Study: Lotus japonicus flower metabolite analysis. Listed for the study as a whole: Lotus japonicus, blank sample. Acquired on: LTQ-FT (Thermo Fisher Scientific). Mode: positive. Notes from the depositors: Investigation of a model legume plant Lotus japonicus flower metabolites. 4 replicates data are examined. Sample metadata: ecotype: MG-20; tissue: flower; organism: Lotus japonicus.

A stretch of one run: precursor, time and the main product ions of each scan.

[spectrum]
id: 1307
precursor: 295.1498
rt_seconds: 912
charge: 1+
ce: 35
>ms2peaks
145.0398 ... 3% / 162.9619 ... 7% / 180.0887 ... 6% / 249.0909 ... 24%
250.1123 ... 4% / 278.0797 ... 100% / 279.0857 ... 4%

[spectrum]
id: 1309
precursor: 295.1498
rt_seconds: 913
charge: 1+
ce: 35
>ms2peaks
145.0526 ... 3% / 162.9439 ... 7% / 179.9968 ... 6% / 249.0013 ... 25%
250.0751 ... 5% / 278.0419 ... 100% / 279.1406 ... 7%

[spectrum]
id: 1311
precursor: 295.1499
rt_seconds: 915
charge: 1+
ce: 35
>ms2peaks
144.9492 ... 4% / 162.8968 ... 6% / 173.0239 ... 2% / 180.0028 ... 6%
232.9071 ... 3% / 249.0720 ... 39% / 250.1570 ... 6% / 278.0665 ... 100%
279.2700 ... 9%

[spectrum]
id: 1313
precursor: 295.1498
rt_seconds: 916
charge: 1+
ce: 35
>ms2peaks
145.1245 ... 3% / 162.9488 ... 8% / 180.1170 ... 6% / 232.9291 ... 3%
249.0407 ... 45% / 250.0592 ... 7% / 278.0594 ... 100% / 279.1753 ... 4%

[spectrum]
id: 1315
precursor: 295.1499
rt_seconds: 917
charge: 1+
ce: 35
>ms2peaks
145.0040 ... 3% / 163.0305 ... 7% / 179.9915 ... 7% / 232.9606 ... 2%
249.0057 ... 72% / 250.0313 ... 12% / 278.0988 ... 100% / 279.1755 ... 9%

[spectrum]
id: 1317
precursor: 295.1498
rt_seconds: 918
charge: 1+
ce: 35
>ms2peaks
145.0519 ... 3% / 162.9943 ... 6% / 173.1278 ... 2% / 180.0416 ... 6%
232.9261 ... 3% / 249.0669 ... 100% / 250.0693 ... 15% / 251.0425 ... 3%
278.0691 ... 96% / 279.2570 ... 5%

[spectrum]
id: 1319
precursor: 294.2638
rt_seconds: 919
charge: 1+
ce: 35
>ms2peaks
145.1559 ... 2% / 163.0271 ... 5% / 173.1732 ... 3% / 180.0929 ... 3%
249.0000 ... 100% / 250.0479 ... 11% / 278.1520 ... 49%

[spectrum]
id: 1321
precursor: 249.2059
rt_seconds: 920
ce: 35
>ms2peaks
101.0185 ... 6% / 114.9942 ... 34% / 116.9826 ... 13% / 173.0172 ... 100%
173.9406 ... 4% / 174.9708 ... 5% / 230.8935 ... 7% / 232.1133 ... 2%

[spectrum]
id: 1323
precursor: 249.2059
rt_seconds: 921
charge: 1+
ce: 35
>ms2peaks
101.0447 ... 5% / 115.0071 ... 34% / 116.9675 ... 13% / 173.0163 ... 100%
173.9502 ... 4% / 174.9424 ... 8% / 230.8645 ... 7%

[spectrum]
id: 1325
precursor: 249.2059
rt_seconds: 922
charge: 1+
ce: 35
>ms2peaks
100.9436 ... 5% / 115.0339 ... 32% / 116.9916 ... 11% / 172.9527 ... 100%
174.1268 ... 4% / 174.9795 ... 6% / 231.0208 ... 4%

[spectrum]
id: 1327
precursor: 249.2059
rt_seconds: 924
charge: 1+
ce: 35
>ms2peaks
100.9561 ... 7% / 114.9566 ... 35% / 117.0450 ... 12% / 172.9587 ... 100%
174.1010 ... 7% / 175.0214 ... 6% / 230.8444 ... 6%

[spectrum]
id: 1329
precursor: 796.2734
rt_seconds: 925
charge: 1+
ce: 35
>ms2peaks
264.7760 ... 18% / 306.8984 ... 25% / 364.8713 ... 76% / 396.9108 ... 16%
438.4403 ... 37% / 454.2907 ... 9% / 454.9352 ... 14% / 460.5587 ... 11%
495.9546 ... 13% / 570.3954 ... 12% / 586.7627 ... 9% / 592.4771 ... 15%
628.5775 ... 100% / 760.5165 ... 45%
